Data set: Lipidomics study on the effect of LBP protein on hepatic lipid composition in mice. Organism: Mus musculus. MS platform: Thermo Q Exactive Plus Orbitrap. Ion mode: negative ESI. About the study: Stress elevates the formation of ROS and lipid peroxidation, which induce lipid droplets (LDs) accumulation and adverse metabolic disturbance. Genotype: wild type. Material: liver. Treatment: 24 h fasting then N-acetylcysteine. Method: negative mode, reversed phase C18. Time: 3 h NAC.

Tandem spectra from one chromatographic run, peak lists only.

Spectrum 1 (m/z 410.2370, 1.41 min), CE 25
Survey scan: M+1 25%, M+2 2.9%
410.2370,100%

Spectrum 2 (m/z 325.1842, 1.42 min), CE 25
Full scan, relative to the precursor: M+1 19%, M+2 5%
301.2265,1% 307.1913,1% 325.1838,100%

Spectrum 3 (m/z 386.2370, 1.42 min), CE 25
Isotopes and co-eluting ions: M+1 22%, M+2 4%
386.1191,1% 386.2370,100% 386.3565,1%

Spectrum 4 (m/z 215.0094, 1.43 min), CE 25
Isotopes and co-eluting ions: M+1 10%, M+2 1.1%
214.9597,1% 215.0092,100% 215.0481,1% 215.0574,1% 215.1275,1% 215.1645,1%

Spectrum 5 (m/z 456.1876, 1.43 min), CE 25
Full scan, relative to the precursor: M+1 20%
86.0465,33% 144.9012,37% 183.8048,30% 227.2083,71% 227.2307,39% 301.2153,60% 346.9382,32% 388.2381,100%

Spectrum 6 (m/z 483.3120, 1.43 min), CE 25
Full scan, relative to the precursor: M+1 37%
223.1819,1% 226.8253,2% 301.2326,2% 366.2097,1% 419.4810,1% 483.3122,100%

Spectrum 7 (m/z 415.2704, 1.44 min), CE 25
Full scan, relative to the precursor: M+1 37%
113.0235,100% 234.1570,44% 259.8179,47%

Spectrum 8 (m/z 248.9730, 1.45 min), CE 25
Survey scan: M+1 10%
112.9845,1% 151.0252,1% 248.9730,100%

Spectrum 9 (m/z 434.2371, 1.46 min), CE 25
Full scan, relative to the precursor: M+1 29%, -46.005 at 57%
124.0066,1% 125.9847,1% 159.8374,1% 292.3213,1% 356.4412,1% 388.4210,1% 390.2045,1% 434.2369,100%

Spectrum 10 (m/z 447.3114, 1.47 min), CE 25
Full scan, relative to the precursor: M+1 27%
95.8661,3% 178.0485,3% 227.2826,8% 301.2299,5% 387.6877,3% 398.9857,3% 447.3116,100%

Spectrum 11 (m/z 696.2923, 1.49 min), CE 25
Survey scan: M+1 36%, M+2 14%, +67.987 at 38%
90.0070,5% 128.9586,100% 129.0185,7% 226.8405,8% 283.2430,23% 301.2168,9% 327.2327,68% 552.3101,62%

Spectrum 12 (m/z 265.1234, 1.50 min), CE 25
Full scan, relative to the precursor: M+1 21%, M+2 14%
96.9591,3% 247.1122,2% 265.1230,100%

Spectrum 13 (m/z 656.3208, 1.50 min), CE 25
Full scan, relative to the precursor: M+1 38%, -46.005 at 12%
112.9846,18% 152.9950,21% 196.0376,18% 214.0481,6% 268.0590,26% 283.2433,33% 327.2330,100% 524.2781,65% 566.2911,6% 656.3215,82%

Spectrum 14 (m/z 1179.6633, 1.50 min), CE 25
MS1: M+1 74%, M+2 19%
229.1970,2% 242.0800,5% 283.2430,20% 327.2328,69% 552.3098,100% 612.3300,6%

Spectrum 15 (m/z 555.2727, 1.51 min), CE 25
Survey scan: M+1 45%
283.2427,54% 284.2477,43% 285.2502,27% 286.2538,14% 301.2222,12% 327.2326,100% 328.2365,60% 329.2391,61% 330.2425,76% 555.2767,50%

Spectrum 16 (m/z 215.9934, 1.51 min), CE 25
144.0084,2% 172.0035,1% 215.9929,100%

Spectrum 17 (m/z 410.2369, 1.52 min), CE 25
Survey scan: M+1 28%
410.1103,1% 410.2370,100%

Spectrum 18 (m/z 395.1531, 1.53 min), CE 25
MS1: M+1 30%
99.9248,17% 100.9323,5% 115.9197,43% 116.9275,44% 301.2234,5% 320.0723,7% 373.1104,12% 377.1423,79% 391.1214,16% 395.1529,100%

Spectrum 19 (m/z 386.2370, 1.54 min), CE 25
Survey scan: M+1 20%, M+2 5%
386.2369,100% 386.3551,1%

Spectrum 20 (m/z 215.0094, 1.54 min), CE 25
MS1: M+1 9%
214.9599,1% 215.0094,100% 215.1283,1% 215.1648,2%

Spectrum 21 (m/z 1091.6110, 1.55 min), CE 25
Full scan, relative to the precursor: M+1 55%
196.0374,3% 214.0482,8% 229.1962,5% 283.2430,34% 327.2328,100% 524.2781,81%

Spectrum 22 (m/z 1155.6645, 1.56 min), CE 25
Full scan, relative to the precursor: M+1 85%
224.0684,4% 242.0801,6% 259.2433,4% 283.2433,18% 303.2328,93% 327.2327,60% 528.3094,92% 552.3097,100% 588.3324,5% 612.3340,6%

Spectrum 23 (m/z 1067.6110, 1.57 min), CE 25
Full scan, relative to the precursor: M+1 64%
196.0374,3% 214.0481,9% 229.1955,4% 283.2431,33% 303.2328,20% 327.2328,100% 500.2780,9% 524.2780,88%

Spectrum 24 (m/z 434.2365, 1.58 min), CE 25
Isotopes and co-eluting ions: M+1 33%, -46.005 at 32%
79.9561,1% 124.0064,24% 152.9946,1% 229.2169,1% 286.9242,1% 297.7442,1% 434.2370,100%

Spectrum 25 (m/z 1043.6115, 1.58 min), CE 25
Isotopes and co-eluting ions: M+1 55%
196.0373,4% 214.0482,10% 229.1961,5% 259.2419,2% 283.2432,33% 303.2329,43% 327.2329,100% 500.2783,23% 524.2782,96%

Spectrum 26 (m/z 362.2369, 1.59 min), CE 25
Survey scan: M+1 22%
301.2257,1% 362.2372,100%

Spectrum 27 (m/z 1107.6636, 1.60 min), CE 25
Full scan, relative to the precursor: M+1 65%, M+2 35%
242.0800,7% 259.2424,4% 279.2328,87% 301.2239,3% 303.2329,83% 504.3097,95% 528.3097,100% 564.3326,9% 588.3288,7%

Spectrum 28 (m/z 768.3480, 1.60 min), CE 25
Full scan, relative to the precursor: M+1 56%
140.0109,3% 196.0371,4% 214.0491,8% 229.1956,4% 283.2430,32% 301.2337,2% 327.2330,100% 524.2784,67%

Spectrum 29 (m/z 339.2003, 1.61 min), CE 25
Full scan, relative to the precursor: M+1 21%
75.0074,1% 293.2129,1% 301.2002,1% 301.2411,1% 339.1999,100%

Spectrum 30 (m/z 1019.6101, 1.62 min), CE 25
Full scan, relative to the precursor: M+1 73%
214.0482,5% 259.2429,6% 279.2330,19% 303.2328,100% 476.2792,10% 500.2784,57%

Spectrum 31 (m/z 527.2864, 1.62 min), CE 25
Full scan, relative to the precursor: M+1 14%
214.0486,7% 283.2434,8% 284.2465,32% 285.2503,15% 286.2538,16% 327.2332,13% 328.2364,53% 329.2415,47% 330.2479,100% 527.2883,53%

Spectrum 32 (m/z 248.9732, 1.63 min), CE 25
151.0254,2% 248.9730,100%

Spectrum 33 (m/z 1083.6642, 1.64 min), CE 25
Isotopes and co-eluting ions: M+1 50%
242.0795,2% 279.2329,82% 504.3098,100% 564.3301,7%

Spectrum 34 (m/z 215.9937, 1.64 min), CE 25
144.0081,2% 215.9928,100%

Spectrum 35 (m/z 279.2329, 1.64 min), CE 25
235.1700,1% 279.2328,100%

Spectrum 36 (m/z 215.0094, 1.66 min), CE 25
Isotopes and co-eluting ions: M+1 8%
214.9609,1% 214.9704,1% 215.0094,100% 215.0481,1% 215.0586,1% 215.1272,1% 215.1646,1%

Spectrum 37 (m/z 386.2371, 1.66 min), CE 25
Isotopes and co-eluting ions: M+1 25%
227.0562,1% 301.2171,1% 386.2370,100%

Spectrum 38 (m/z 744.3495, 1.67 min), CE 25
196.0383,2% 214.0482,4% 227.2771,4% 259.2434,4% 301.2319,3% 303.2328,100% 500.2779,54%

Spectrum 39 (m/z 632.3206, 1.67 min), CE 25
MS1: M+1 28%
112.9847,18% 152.9949,14% 196.0377,13% 214.0478,4% 259.2432,4% 268.0588,17% 303.2328,100% 500.2785,50% 542.2903,4% 632.3215,52%

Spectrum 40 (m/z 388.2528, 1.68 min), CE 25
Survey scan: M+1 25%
97.0604,1% 388.2528,100%

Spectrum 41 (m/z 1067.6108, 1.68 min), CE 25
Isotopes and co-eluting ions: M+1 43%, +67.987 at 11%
78.9579,2% 196.0381,5% 214.0480,9% 229.1967,5% 259.2439,3% 283.2430,30% 303.2329,56% 327.2328,93% 500.2785,32% 524.2782,100%

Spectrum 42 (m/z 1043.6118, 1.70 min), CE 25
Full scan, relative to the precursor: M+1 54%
196.0374,8% 214.0480,10% 229.1958,5% 279.2329,22% 283.2431,32% 303.2329,79% 327.2329,92% 476.2785,14% 500.2784,45% 524.2781,100%

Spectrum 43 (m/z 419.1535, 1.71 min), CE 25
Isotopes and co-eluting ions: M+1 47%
99.9247,100% 115.9199,95% 116.9275,66% 155.0097,13% 283.2636,50% 290.0266,32% 301.2198,48% 401.1422,93% 415.1234,14% 419.1535,71%

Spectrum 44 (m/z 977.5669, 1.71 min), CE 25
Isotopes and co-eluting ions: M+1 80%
140.0103,2% 196.0371,4% 214.0475,7% 259.2429,5% 279.2330,92% 303.2327,100% 476.2789,47% 500.2782,57%

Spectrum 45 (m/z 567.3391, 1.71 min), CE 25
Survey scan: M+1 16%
168.0438,3% 244.0868,3% 279.2331,36% 280.2364,90% 281.2393,57% 282.2415,47% 505.3126,14% 506.3176,14% 507.3185,100% 507.4047,4%

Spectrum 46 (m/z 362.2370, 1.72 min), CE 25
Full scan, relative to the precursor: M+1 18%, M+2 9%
362.1310,1% 362.2370,100%

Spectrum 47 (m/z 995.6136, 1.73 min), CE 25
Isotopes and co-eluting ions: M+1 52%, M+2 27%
214.0484,3% 279.2330,100% 476.2784,69%

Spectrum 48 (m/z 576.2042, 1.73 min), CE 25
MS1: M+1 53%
141.9598,21% 152.9949,60% 196.8945,26% 277.9530,16% 279.2321,27% 499.1584,14% 516.1618,19% 540.1833,28% 558.1947,24% 576.2040,100%

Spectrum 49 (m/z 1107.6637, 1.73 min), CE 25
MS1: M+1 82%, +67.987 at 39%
224.0698,5% 242.0790,6% 279.2328,66% 303.2326,78% 303.2719,4% 504.2233,3% 504.3095,96% 528.3096,100% 564.3311,6% 588.3277,3%

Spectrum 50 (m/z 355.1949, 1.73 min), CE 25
116.9276,1% 226.9088,1% 226.9305,1% 301.2072,1% 301.2421,1% 343.2343,1% 355.1950,100%

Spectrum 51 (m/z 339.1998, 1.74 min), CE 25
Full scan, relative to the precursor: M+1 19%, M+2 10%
75.0074,1% 301.2068,1% 301.2483,1% 339.1997,100%

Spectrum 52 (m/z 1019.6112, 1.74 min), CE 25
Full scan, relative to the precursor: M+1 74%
196.0374,5% 214.0482,5% 259.2431,4% 279.2328,46% 303.2328,100% 476.2784,30% 500.2783,70%

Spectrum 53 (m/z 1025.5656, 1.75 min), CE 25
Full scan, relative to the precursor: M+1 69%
196.0370,8% 214.0482,10% 259.2449,5% 279.2330,8% 283.2436,29% 303.2326,100% 327.2328,73% 500.2792,62% 524.2781,66% 957.8137,5%

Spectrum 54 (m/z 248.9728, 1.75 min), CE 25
151.0254,1% 248.9730,100%

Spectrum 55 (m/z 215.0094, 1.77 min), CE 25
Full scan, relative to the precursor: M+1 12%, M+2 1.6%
214.9604,1% 215.0094,100% 215.0578,1% 215.1274,1%

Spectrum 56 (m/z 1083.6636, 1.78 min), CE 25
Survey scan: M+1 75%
279.2329,66% 504.3097,100% 564.3286,8% 950.8781,2%

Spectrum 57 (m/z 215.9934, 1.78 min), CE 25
144.0080,2% 215.9930,100%

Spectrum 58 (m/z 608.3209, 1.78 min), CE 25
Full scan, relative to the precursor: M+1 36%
89.0234,6% 152.9952,14% 196.0374,23% 214.0491,3% 268.0590,20% 279.2328,100% 327.2385,5% 476.2776,70% 518.2874,5% 608.3237,66%

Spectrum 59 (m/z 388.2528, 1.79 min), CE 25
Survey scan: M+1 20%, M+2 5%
97.0604,1% 388.2527,100%

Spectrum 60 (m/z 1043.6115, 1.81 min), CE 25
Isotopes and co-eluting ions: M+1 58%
196.0374,10% 214.0489,11% 279.2328,64% 283.2431,28% 301.2054,12% 303.2328,67% 327.2331,100% 476.2778,50% 500.2784,52% 524.2772,100%

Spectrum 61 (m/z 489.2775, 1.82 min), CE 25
283.1103,100%

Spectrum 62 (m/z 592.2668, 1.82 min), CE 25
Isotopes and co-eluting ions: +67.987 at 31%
214.0482,9% 283.2433,36% 301.2103,9% 305.2481,42% 306.2523,60% 307.2551,67% 327.2328,100% 524.2783,77% 532.3315,68% 546.2402,20%

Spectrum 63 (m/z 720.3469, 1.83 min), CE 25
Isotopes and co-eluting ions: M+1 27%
124.1589,4% 133.8330,5% 174.9560,11% 214.0489,5% 255.2337,5% 279.2329,100% 301.2147,5% 476.2784,72%

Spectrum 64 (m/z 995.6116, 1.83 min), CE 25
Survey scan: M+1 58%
137.0851,2% 196.0376,6% 214.0480,3% 226.8356,3% 226.8591,4% 279.2329,100% 301.2267,4% 303.2322,21% 476.2781,85% 500.2783,19%

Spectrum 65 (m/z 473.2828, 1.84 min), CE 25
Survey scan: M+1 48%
144.9113,1% 168.0593,1% 228.0605,1% 257.7766,1% 388.2529,1% 426.7989,1% 457.2510,1% 473.2823,100%

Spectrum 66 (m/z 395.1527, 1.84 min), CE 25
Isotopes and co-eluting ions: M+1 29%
99.9248,8% 115.9196,14% 116.9277,34% 226.8559,10% 226.8776,4% 293.8787,4% 301.2105,9% 377.1412,22% 391.1209,11% 395.1528,100%

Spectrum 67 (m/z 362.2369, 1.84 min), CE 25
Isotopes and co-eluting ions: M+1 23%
99.0588,1% 140.0480,1% 168.0603,1% 170.8072,1% 202.9294,2% 344.8634,1% 362.2371,100%

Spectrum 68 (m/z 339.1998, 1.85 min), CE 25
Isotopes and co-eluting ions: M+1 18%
75.0075,2% 110.9475,1% 229.1991,1% 293.2143,2% 301.2348,1% 339.1998,100%

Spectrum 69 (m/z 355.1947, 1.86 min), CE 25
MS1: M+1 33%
85.0980,2% 116.9273,3% 144.8991,2% 232.8512,2% 267.9713,2% 301.2220,10% 355.1955,100%

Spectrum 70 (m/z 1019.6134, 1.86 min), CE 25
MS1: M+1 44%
196.0372,11% 214.0476,8% 259.1760,7% 279.2327,73% 283.2429,19% 303.2327,100% 327.2329,58% 476.2762,69% 500.2765,72% 524.2797,56%

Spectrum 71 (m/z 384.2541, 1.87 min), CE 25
110.9359,10% 115.8960,7% 145.0972,14% 301.2259,8% 358.1840,12% 384.2591,100%

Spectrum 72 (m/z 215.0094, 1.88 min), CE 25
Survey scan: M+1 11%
214.9609,1% 214.9702,1% 215.0093,100% 215.0480,1% 215.0588,1% 215.1274,1%

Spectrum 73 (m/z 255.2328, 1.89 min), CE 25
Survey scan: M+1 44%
174.9306,1% 211.1721,1% 237.1490,2% 255.2325,100%

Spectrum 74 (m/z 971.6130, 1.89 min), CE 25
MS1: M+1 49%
196.0376,5% 214.0484,2% 255.2331,3% 279.2328,100% 476.2783,86%

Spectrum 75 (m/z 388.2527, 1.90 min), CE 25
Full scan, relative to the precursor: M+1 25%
97.0611,1% 97.0675,1% 144.9110,1% 268.0141,1% 282.8427,1% 301.2004,1% 301.2365,1% 327.2200,1% 388.2527,100%

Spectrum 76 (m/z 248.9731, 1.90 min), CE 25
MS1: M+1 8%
248.9252,1% 248.9729,100% 249.0348,1% 249.1495,4%

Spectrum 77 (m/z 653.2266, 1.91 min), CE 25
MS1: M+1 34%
90.0314,10% 115.9197,100% 122.1643,11% 127.8354,11% 158.9742,74% 229.8310,17% 313.7746,12%

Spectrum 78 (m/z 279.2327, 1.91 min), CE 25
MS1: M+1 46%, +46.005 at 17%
189.0562,2% 219.0677,2% 226.8791,4% 279.2328,100%

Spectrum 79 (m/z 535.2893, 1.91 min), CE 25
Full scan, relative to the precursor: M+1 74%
81.0082,6% 144.9155,6% 152.9948,10% 185.9248,5% 307.2644,100% 311.7952,6% 327.2361,9% 388.3345,7% 414.2780,6% 519.1010,5%

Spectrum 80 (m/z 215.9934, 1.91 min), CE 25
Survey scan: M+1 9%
144.0078,2% 148.0435,1% 215.9931,100%

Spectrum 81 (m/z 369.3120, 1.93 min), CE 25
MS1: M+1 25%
76.0700,2% 115.9198,7% 116.9274,9% 131.0816,38% 147.0564,2% 280.1054,2% 301.2324,4% 325.3225,6% 351.1265,4% 369.3122,100%

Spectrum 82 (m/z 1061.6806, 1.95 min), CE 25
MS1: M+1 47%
224.0682,4% 242.0792,3% 255.2327,37% 281.2485,75% 480.3096,100% 504.3081,2% 505.3124,2% 506.3249,93% 540.3312,8% 566.3481,8%

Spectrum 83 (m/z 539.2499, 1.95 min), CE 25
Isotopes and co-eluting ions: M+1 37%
224.1328,7% 225.0481,12% 253.2172,8% 254.2209,9% 255.2328,6% 277.2176,10% 335.1537,13% 479.2956,15% 480.3097,4% 493.2434,100%

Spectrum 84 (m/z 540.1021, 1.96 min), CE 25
224.0691,7% 255.2327,84% 480.3094,100%

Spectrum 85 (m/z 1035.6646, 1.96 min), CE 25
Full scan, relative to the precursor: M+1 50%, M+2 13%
224.0687,3% 255.2328,37% 480.3094,100% 540.3306,8%

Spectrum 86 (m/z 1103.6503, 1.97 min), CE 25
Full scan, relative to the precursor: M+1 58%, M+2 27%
112.9846,100% 255.2316,7% 480.3106,19% 540.3287,2%

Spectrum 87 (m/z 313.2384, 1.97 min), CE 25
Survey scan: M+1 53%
75.0076,64% 201.1127,6% 250.2056,3% 253.2169,3% 255.2331,25% 269.2126,9% 295.2266,8% 301.2245,6% 313.2383,100%

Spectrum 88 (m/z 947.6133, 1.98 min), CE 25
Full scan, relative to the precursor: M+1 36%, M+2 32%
196.0376,6% 214.0478,2% 255.2328,85% 452.2783,100%

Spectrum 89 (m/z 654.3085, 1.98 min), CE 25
96.8726,2% 100.9325,9% 110.9408,2% 115.9198,87% 130.9829,7% 158.9750,100% 301.2132,2% 633.1907,2%

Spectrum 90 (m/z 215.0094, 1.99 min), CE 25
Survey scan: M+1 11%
215.0094,100% 215.0483,1% 215.0583,1% 215.1276,1%

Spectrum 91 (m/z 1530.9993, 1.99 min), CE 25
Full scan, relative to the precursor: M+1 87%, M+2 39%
224.0698,3% 255.2329,36% 480.3096,100% 540.3306,12%

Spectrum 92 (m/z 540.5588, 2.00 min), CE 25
224.0691,8% 242.0804,2% 255.2328,97% 480.3096,100%

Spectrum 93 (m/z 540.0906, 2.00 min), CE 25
224.0688,8% 255.2328,85% 480.3096,100%

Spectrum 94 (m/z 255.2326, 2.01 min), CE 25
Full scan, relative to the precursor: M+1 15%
228.2263,1% 255.2328,100%

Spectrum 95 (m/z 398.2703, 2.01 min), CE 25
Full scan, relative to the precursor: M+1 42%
88.0393,100% 115.9199,3% 294.2808,3% 398.2696,73%

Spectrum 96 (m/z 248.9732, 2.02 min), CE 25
151.0249,1% 248.9729,100%

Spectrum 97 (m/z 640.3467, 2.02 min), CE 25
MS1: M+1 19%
152.9949,5% 196.0374,5% 226.9850,2% 268.0593,5% 281.2484,56% 478.2141,3% 478.2937,100% 478.3737,3% 520.3044,3% 640.3472,56%

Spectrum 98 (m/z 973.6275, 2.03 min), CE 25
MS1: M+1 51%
196.0376,7% 214.0474,4% 255.2328,80% 281.2485,41% 452.2784,100% 478.2935,25%

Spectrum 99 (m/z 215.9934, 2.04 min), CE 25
144.0081,2% 215.9928,100%

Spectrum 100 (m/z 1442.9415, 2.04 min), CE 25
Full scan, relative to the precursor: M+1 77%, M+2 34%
196.0377,4% 255.2328,50% 452.2783,100%

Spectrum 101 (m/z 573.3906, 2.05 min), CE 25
116.9256,2% 170.0443,3% 224.0686,9% 242.0813,3% 288.2559,5% 288.2925,100% 301.2198,3% 444.0062,2% 513.3687,92% 561.0922,2%

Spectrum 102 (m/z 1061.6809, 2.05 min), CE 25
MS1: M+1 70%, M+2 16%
224.0690,5% 255.2328,35% 281.2485,44% 480.3096,93% 506.3251,100% 540.3307,7% 566.3471,7%

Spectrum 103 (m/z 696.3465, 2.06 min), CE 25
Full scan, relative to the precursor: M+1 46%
146.9608,2% 174.9554,8% 196.0379,6% 255.2328,84% 452.2784,100%

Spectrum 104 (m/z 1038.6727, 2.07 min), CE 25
224.0701,6% 255.2329,44% 256.2350,33% 257.2388,17% 480.3097,63% 481.3134,100% 482.3160,74% 483.3181,44% 659.4068,6% 829.2438,6%

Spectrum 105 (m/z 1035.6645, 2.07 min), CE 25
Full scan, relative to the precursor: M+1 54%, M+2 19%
224.0688,3% 255.2328,35% 480.3095,100% 540.3302,8%

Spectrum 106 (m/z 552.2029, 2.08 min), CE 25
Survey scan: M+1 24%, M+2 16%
141.9592,17% 152.9950,41% 196.8942,18% 255.2327,14% 409.2365,16% 475.1550,15% 492.1581,17% 516.1830,28% 534.1943,17% 552.2040,100%

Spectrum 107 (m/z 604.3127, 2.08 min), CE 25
100.8878,4% 110.9416,5% 133.8479,5% 196.0369,11% 255.2328,100% 452.2787,90% 536.2210,5%

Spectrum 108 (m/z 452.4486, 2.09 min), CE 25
196.0374,10% 214.0484,2% 255.2328,100%

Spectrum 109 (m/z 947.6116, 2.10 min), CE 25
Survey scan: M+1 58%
196.0374,6% 255.2327,69% 452.2782,100%

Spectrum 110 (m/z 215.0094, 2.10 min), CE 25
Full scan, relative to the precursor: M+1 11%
214.9598,1% 215.0093,100% 215.0480,1% 215.0574,1% 215.1272,1%

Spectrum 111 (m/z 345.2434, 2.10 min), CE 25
119.8526,8% 131.0000,8% 135.9326,8% 144.9195,10% 202.9275,11% 301.2320,12% 345.2433,100%

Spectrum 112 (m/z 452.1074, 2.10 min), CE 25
196.0375,10% 214.0476,2% 255.2327,100%

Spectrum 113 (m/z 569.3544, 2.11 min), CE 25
152.9951,42% 281.2488,22% 282.2521,56% 283.2557,33% 284.2589,32% 301.2249,11% 482.2405,14% 507.3271,16% 508.3299,21% 509.3344,100%

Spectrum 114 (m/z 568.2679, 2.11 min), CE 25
152.9951,18% 224.0691,5% 281.2485,40% 282.2520,41% 283.2549,45% 481.2354,5% 506.3253,8% 507.3290,13% 508.3313,100% 522.2446,5%

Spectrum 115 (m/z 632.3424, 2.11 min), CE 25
112.9807,15% 135.0805,35% 153.9969,19% 195.8194,16% 255.2336,81% 301.2211,100% 303.2335,49% 452.2798,71% 500.2746,27% 622.9061,17%

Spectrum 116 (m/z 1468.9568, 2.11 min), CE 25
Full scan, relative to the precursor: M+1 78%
110.9427,2% 115.8597,2% 144.9057,3% 196.0365,4% 255.2327,46% 281.2493,23% 452.2060,4% 452.2784,100% 478.2938,41% 929.7160,2%

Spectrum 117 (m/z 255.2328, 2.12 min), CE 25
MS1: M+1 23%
227.2766,1% 255.2328,100%

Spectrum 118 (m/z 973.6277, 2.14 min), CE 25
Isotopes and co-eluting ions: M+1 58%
196.0375,12% 214.0479,4% 255.2328,62% 281.2485,82% 452.2784,85% 478.2939,100%
